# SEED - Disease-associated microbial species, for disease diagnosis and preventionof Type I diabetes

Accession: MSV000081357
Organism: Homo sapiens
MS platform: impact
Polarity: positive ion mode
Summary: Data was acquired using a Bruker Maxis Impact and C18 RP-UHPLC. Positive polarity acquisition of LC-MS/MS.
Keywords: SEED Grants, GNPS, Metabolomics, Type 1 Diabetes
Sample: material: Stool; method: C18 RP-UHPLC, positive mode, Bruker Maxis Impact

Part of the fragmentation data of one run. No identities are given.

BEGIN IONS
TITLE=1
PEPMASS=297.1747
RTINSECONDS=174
151.123 9
179.118 14
181.050 18
197.013 11
202.107 8
215.022 13
279.171 51
280.173 8
295.153 10
297.172 100
END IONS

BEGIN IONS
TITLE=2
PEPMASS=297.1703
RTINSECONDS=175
151.123 5
179.119 10
181.050 18
197.013 6
215.023 10
261.161 7
279.171 25
295.073 6
295.152 9
297.170 100
END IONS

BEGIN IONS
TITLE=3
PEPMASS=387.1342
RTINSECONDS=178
193.039 4
195.034 8
213.044 34
214.047 4
231.055 100
232.059 8
249.065 87
250.069 8
387.136 3
END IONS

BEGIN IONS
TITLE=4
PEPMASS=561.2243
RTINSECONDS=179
213.044 10
231.055 39
232.058 3
249.065 68
250.069 6
387.135 100
388.138 18
389.141 3
405.144 5
END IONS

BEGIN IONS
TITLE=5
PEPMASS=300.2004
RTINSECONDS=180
81.070 13
102.091 56
123.117 31
145.050 28
159.066 13
202.108 56
213.044 37
216.123 14
231.055 100
249.065 56
END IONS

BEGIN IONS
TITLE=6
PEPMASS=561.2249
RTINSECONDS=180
213.044 11
231.055 41
232.058 4
249.065 73
250.069 6
387.134 100
388.138 18
389.143 4
405.145 5
END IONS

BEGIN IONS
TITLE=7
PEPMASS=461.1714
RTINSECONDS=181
216.123 59
225.111 68
231.055 68
233.080 24
235.085 28
249.068 87
254.130 18
257.137 17
287.082 48
305.093 100
END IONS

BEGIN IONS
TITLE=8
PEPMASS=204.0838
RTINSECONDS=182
81.070 7
99.080 9
105.069 5
107.086 10
109.065 6
143.107 100
144.110 13
145.109 6
149.098 6
167.105 5
END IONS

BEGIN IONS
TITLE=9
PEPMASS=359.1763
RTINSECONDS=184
181.054 6
199.065 29
215.060 4
217.076 84
218.079 6
233.071 7
235.086 100
236.090 7
253.097 3
END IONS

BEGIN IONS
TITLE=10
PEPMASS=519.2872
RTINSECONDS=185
199.065 12
215.060 4
217.076 43
218.079 4
233.071 8
235.086 100
236.090 10
357.160 9
359.176 89
360.179 18
END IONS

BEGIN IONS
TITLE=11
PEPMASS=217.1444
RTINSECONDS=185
105.036 19
131.002 27
149.012 22
179.000 19
181.052 20
185.049 29
199.066 100
203.061 25
215.024 20
215.060 22
END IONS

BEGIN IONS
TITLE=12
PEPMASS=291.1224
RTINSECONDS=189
160.993 15
161.065 16
179.002 35
181.048 19
197.013 57
202.106 23
215.024 100
215.062 15
251.082 21
291.123 91
END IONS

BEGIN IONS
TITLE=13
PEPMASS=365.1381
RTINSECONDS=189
179.002 20
181.050 33
197.013 36
215.023 46
215.062 14
233.070 15
261.101 28
349.213 17
363.143 14
365.140 100
END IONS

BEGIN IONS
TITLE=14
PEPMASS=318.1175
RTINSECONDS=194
105.034 26
149.060 100
150.064 40
151.040 52
177.054 27
225.081 38
243.092 49
247.086 31
267.093 29
285.103 32
END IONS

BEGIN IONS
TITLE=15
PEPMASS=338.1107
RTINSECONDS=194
98.974 40
128.987 32
159.081 34
167.071 67
187.076 44
219.103 33
249.113 100
304.191 54
322.203 38
338.110 32
END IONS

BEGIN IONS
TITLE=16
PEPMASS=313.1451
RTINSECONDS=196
105.034 39
149.061 100
151.040 11
179.120 8
181.052 14
211.078 8
225.091 16
259.111 8
293.189 32
311.198 31
END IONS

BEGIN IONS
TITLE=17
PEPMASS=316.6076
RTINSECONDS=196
98.976 10
105.034 44
116.987 7
149.061 100
150.064 9
151.042 11
167.072 12
181.050 14
187.077 7
249.115 14
END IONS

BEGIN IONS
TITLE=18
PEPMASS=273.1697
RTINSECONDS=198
142.066 6
151.072 15
160.077 10
185.051 7
203.061 6
227.062 6
234.954 8
245.074 12
263.082 5
273.170 100
END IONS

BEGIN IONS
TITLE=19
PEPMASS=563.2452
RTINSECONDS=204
227.061 5
245.072 15
263.083 24
267.160 4
301.100 39
302.103 6
319.111 100
320.114 15
563.245 7
END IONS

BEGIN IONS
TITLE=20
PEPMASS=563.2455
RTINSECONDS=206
227.062 4
245.073 14
263.084 23
301.100 38
302.103 6
319.111 100
320.114 14
563.246 7
END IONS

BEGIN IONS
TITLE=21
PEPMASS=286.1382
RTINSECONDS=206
125.060 52
189.040 20
209.119 30
227.062 20
229.094 19
231.085 39
245.074 28
249.095 21
257.099 100
286.138 36
END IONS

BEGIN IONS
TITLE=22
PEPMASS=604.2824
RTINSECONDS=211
227.063 9
245.074 29
263.084 53
264.088 5
281.095 3
415.171 100
416.175 19
417.176 4
433.182 5
END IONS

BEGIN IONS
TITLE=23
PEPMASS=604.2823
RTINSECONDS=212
227.063 11
245.074 33
246.077 3
263.085 57
264.088 6
281.095 3
415.171 100
416.175 19
417.176 4
433.182 5
END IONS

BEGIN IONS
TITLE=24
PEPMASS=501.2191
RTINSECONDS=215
107.051 16
158.999 4
177.010 4
185.050 6
259.097 3
265.146 3
268.101 16
291.096 4
355.127 3
501.219 100
END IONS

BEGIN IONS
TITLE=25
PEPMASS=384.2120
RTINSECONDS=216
89.061 15
107.051 36
133.088 16
158.999 14
177.010 14
249.106 15
258.140 57
381.704 28
382.203 13
384.213 100
END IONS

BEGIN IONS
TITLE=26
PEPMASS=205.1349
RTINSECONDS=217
143.027 22
148.079 14
152.033 100
159.038 15
160.103 16
161.039 25
165.071 12
168.050 9
173.055 9
195.075 12
END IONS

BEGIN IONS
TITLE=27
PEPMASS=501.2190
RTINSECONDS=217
173.039 12
211.080 15
268.101 13
279.145 10
283.158 11
291.122 9
312.105 10
341.129 16
499.204 35
501.219 100
END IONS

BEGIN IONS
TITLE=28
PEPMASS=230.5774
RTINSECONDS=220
77.040 9
95.051 12
105.036 100
106.040 9
149.063 48
160.995 20
179.006 43
197.017 70
215.028 95
216.031 9
END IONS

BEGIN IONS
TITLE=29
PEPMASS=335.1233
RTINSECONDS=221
105.036 87
149.063 18
163.032 22
179.006 27
197.017 42
207.059 16
215.028 54
230.076 100
267.061 39
285.072 50
END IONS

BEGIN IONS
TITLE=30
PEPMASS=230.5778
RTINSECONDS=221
77.041 8
95.051 11
105.036 100
106.040 9
149.063 47
160.995 18
179.006 36
197.017 63
215.028 82
216.032 7
END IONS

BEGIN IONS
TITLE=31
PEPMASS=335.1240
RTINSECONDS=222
105.036 82
149.063 18
163.032 20
179.006 24
197.017 39
207.059 15
215.028 52
230.076 100
267.061 38
285.072 48
END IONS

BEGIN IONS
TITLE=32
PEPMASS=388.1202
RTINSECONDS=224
105.036 88
149.062 31
179.006 19
181.051 27
197.017 43
215.028 68
230.076 100
267.062 47
282.092 19
285.072 67
END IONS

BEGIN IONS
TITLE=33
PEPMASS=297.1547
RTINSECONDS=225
107.051 49
131.052 47
132.059 54
133.067 78
179.005 37
197.017 71
199.079 59
211.080 67
215.027 100
237.096 30
END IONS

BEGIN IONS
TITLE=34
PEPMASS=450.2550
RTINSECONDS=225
89.062 14
133.089 15
177.116 9
233.082 12
289.109 7
301.102 13
447.247 37
447.747 19
448.249 10
450.255 100
END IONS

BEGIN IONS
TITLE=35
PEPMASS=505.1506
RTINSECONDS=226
209.122 32
227.133 70
233.083 65
263.130 27
267.126 55
285.072 48
293.144 54
295.156 39
301.104 100
502.281 44
END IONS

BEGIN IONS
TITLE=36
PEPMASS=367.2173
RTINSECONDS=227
247.091 6
251.131 32
252.136 5
293.142 7
301.101 8
309.173 5
349.207 24
365.150 8
365.202 33
367.218 100
END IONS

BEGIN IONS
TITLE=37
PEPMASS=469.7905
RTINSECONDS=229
89.061 43
133.088 53
177.118 27
233.082 32
261.114 43
275.088 31
301.106 28
344.182 84
467.273 100
468.270 33
END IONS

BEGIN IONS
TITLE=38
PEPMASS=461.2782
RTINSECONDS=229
89.061 20
133.090 27
233.084 100
249.153 27
251.167 68
261.108 22
297.169 21
301.129 19
321.168 33
339.178 29
END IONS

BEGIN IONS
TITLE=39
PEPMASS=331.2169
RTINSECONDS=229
105.035 42
125.061 12
149.063 100
150.067 15
153.095 9
173.053 9
191.063 13
209.075 26
215.027 9
331.217 80
END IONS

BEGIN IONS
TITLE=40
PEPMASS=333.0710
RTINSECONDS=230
105.035 40
149.063 100
150.067 13
197.017 15
209.074 19
215.027 24
257.135 39
285.130 11
331.218 26
333.071 35
END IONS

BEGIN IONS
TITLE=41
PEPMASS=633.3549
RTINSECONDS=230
89.062 4
133.088 5
321.175 4
323.155 9
335.190 4
481.274 3
630.346 31
630.849 18
631.348 6
633.356 100
END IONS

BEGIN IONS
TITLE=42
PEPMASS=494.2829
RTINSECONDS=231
89.062 5
133.089 6
144.080 2
177.117 5
233.080 2
267.162 3
491.276 10
491.776 6
492.275 4
494.284 100
END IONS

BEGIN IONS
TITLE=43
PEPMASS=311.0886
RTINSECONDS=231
92.051 23
108.047 38
154.065 11
155.072 8
156.015 42
156.080 100
173.062 8
218.028 8
245.109 12
311.089 18
END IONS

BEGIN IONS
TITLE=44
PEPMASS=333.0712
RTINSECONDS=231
105.036 45
149.063 100
150.066 16
197.017 21
209.075 22
215.026 27
243.119 14
257.136 43
285.130 27
333.071 44
END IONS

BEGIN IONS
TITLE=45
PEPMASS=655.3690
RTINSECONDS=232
89.061 2
133.089 2
311.089 3
337.111 2
338.117 3
461.184 5
652.362 23
652.862 16
653.365 8
655.370 100
END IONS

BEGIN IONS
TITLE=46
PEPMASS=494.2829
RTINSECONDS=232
89.061 9
133.089 16
215.028 9
233.084 11
267.163 8
474.371 50
475.372 18
491.276 12
491.773 7
494.283 100
END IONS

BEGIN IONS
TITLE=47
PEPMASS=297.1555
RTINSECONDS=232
105.036 15
160.994 15
176.942 12
179.006 40
197.017 67
211.081 54
215.028 100
250.945 16
293.159 39
295.160 22
END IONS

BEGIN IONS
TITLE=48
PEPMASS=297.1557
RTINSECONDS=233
105.036 14
107.051 67
133.068 14
160.996 20
179.006 37
197.017 80
211.080 56
215.028 100
293.161 35
295.160 30
END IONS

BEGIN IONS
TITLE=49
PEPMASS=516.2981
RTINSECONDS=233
89.062 4
133.088 6
144.080 3
177.116 4
277.109 4
305.143 4
513.287 9
513.790 6
514.291 4
516.298 100
END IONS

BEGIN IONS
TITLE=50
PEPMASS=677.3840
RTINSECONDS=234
133.089 4
335.192 3
351.192 3
351.223 8
365.144 6
437.248 3
674.375 26
674.875 15
675.377 9
677.384 100
END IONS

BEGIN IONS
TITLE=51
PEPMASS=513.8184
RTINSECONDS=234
89.061 61
133.088 100
144.080 30
177.116 53
225.050 24
233.084 42
277.111 34
303.128 25
305.144 34
318.178 65
END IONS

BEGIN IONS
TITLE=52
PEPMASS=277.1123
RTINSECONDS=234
105.036 5
105.072 4
107.051 25
133.067 9
147.085 5
160.116 6
225.052 6
234.958 16
252.969 5
277.112 100
END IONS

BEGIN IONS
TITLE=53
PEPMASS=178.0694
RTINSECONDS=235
77.041 5
79.056 4
91.055 5
95.051 4
105.047 12
107.052 100
108.054 7
121.091 3
163.012 6
END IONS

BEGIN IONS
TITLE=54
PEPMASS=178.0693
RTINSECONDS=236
77.041 5
79.059 4
91.057 6
95.051 12
105.046 15
107.052 100
108.056 5
123.017 4
163.012 10
175.031 3
END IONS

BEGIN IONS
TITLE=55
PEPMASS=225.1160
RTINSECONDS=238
83.052 36
105.037 100
105.073 21
127.078 52
133.104 27
149.063 32
197.017 24
203.063 41
207.192 55
215.029 26
END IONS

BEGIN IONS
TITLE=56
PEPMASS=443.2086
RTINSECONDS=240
128.073 6
233.085 100
234.089 14
243.098 9
259.093 6
261.110 21
428.330 25
430.341 17
441.221 12
441.261 8
END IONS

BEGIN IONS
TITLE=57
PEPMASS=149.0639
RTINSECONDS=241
77.041 20
95.051 33
96.055 4
105.038 100
106.041 9
149.065 17
END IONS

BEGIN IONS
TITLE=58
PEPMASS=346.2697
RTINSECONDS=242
95.088 77
105.036 78
109.103 61
142.127 82
155.111 91
160.137 51
173.123 69
196.139 100
247.092 45
346.269 77
END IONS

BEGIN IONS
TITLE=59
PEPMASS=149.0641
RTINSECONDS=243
77.041 23
95.051 31
105.038 100
106.041 3
149.064 14
END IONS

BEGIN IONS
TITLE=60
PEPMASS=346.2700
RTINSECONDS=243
95.088 47
105.035 81
109.103 74
125.098 49
155.112 100
160.139 72
163.079 50
173.123 77
181.052 40
196.141 71
END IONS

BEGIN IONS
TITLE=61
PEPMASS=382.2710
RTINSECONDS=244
123.044 5
179.135 3
261.132 3
262.223 6
290.221 64
291.224 14
308.232 14
364.263 3
380.223 4
382.271 100
END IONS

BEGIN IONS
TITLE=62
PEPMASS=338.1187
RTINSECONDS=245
110.063 46
124.079 74
125.087 100
126.096 62
197.017 25
215.032 40
335.192 25
336.199 58
336.260 42
338.121 34
END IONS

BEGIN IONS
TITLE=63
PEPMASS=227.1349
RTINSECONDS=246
79.057 49
93.073 86
95.089 79
105.037 49
105.073 43
107.088 52
135.121 100
145.105 80
152.035 38
163.117 89
END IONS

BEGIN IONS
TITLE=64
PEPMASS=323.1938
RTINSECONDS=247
95.054 2
105.036 3
105.074 2
211.082 4
249.154 14
283.098 4
301.106 3
305.184 6
321.178 11
323.193 100
END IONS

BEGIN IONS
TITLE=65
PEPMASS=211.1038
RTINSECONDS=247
77.041 5
91.058 4
93.073 6
95.052 14
95.088 4
105.037 100
105.074 3
106.040 6
149.064 50
END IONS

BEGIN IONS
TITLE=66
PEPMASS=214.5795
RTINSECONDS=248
105.041 6
107.050 7
143.031 14
152.036 100
160.103 7
161.042 23
165.044 18
172.052 13
194.080 6
211.082 10
END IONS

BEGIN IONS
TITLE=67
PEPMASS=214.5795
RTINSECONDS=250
105.037 8
106.041 7
143.030 26
152.036 100
161.042 42
163.043 8
165.043 15
172.051 13
194.078 7
211.081 10
END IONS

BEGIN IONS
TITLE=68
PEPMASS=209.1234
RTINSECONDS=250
77.041 6
79.056 4
93.073 3
95.052 12
105.037 100
144.046 4
149.064 41
174.991 6
END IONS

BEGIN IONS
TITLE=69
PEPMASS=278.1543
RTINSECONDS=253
95.088 14
155.111 26
185.091 17
203.102 40
211.071 11
219.097 14
221.113 59
229.082 32
247.093 100
265.104 30
END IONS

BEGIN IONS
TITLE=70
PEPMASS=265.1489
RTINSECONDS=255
105.036 38
119.089 28
125.063 32
197.019 36
203.103 42
215.028 52
221.114 29
247.095 46
249.155 67
265.149 100
END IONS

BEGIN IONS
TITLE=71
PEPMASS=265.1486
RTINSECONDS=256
91.056 28
123.083 24
152.134 19
197.017 38
207.192 32
215.028 33
215.063 19
249.153 100
249.240 21
265.148 91
END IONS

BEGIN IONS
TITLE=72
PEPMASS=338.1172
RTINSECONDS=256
151.125 4
179.006 5
197.018 7
215.029 8
267.066 4
289.104 7
335.192 42
336.196 100
336.264 6
338.118 7
END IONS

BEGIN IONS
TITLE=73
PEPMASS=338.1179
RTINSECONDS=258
151.127 4
215.028 7
289.105 3
335.192 40
336.196 100
336.261 4
338.118 4
END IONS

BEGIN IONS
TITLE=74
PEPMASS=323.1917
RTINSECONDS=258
131.089 5
135.085 5
167.075 5
197.017 5
199.071 5
215.026 8
217.077 5
306.212 15
321.177 55
323.192 100
END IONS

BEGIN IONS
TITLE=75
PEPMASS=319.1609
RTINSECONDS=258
105.036 33
109.069 15
149.064 21
203.074 100
211.079 22
215.030 14
217.084 20
245.082 29
317.151 15
319.159 40
END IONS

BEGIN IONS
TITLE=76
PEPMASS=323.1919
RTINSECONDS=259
107.051 10
115.056 12
119.089 9
161.063 22
176.087 14
249.152 10
281.122 15
321.138 16
321.177 60
323.192 100
END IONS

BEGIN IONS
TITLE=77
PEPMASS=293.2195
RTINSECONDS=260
125.063 22
163.116 10
179.009 15
197.017 20
209.121 10
215.030 31
221.075 11
249.240 11
277.235 100
291.163 13
END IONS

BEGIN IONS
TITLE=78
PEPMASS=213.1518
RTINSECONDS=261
77.040 6
84.961 3
95.052 12
105.036 100
106.040 8
109.055 4
149.063 44
150.065 3
152.035 6
166.128 13
END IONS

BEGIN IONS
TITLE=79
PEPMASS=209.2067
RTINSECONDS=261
95.060 9
105.036 48
109.078 4
139.127 8
149.064 24
152.135 43
153.139 5
165.143 6
174.990 5
209.207 100
END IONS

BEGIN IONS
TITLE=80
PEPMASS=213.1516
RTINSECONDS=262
77.042 7
95.051 14
105.036 100
106.039 10
107.087 4
135.121 4
149.064 46
150.066 4
152.035 7
171.037 4
END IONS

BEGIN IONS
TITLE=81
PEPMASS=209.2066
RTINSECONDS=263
77.041 6
95.055 8
105.036 72
105.071 4
139.126 8
149.063 33
152.135 53
165.143 9
174.988 5
209.207 100
END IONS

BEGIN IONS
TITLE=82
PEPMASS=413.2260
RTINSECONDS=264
131.089 8
149.100 10
215.031 5
263.086 6
291.128 11
351.152 14
411.178 15
411.208 20
411.282 5
413.226 100
END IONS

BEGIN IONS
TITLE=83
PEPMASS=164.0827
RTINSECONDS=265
77.040 17
95.051 29
105.037 100
106.040 8
END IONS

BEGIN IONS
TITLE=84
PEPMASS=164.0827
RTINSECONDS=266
77.041 23
95.051 26
105.037 100
106.040 8
END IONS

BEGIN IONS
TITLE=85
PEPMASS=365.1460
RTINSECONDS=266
105.036 21
179.006 35
197.017 64
211.148 22
215.027 100
258.109 23
287.123 26
363.188 62
363.223 64
365.145 60
END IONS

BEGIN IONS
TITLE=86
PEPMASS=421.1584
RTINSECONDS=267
109.104 1
149.136 1
173.122 1
222.124 1
229.150 1
261.117 1
269.182 3
333.103 1
419.250 10
421.159 100
END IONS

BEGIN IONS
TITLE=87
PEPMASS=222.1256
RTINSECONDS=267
98.977 31
107.088 24
112.993 24
131.005 100
149.017 68
155.042 32
167.028 53
175.032 21
213.085 55
217.081 55
END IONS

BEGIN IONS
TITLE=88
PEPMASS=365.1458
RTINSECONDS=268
105.036 38
179.005 32
197.017 66
215.027 100
258.108 44
295.094 29
349.177 28
363.186 53
363.224 60
365.149 63
END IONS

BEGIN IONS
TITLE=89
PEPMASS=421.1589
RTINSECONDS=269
105.036 5
109.104 2
197.017 2
215.029 4
229.151 2
258.109 5
261.114 2
313.106 2
419.253 10
421.159 100
END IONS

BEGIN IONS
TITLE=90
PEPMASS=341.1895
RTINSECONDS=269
105.036 100
131.004 73
149.016 77
163.078 57
167.027 37
197.016 45
215.029 51
222.126 30
269.114 48
287.125 59
END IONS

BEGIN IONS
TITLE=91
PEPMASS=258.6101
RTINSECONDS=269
95.051 7
105.036 100
106.040 10
160.995 18
163.080 34
179.006 40
197.017 71
211.033 7
215.028 95
216.032 9
END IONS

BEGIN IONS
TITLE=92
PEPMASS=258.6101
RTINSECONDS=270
105.036 96
106.040 10
160.995 19
163.080 25
179.006 46
197.017 74
211.033 7
215.028 100
216.032 9
233.040 6
END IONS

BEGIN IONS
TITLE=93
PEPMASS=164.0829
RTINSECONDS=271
77.041 21
95.051 27
105.037 100
106.041 9
END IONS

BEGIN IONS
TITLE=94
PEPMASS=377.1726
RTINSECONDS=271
105.036 29
160.996 6
179.006 12
197.017 21
209.075 7
215.028 32
258.109 100
259.111 5
295.094 18
313.105 22
END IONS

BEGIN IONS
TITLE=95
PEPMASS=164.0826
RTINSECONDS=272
77.041 23
95.051 27
105.037 100
106.041 9
END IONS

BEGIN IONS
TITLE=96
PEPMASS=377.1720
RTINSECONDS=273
105.036 31
160.995 8
179.006 16
191.064 8
197.017 30
209.074 10
215.028 46
258.109 100
295.093 20
313.104 26
END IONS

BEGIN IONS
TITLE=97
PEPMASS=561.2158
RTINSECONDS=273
179.006 9
197.017 19
215.028 29
295.093 31
313.104 40
314.108 7
323.089 100
324.092 16
341.100 61
342.103 10
END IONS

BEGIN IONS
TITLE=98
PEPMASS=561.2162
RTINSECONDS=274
179.006 11
197.017 22
215.028 32
295.093 40
313.104 52
314.107 8
323.089 100
324.093 18
341.100 77
342.103 11
END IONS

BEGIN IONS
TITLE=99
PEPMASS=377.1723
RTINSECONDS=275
105.036 26
160.995 14
179.006 28
197.017 49
197.089 23
206.094 12
215.028 69
258.109 100
295.094 54
313.105 29
END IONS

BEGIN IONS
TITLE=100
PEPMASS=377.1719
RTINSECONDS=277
105.036 26
179.006 26
197.017 49
197.089 23
206.093 13
215.028 72
258.108 100
277.082 12
295.093 56
313.104 26
END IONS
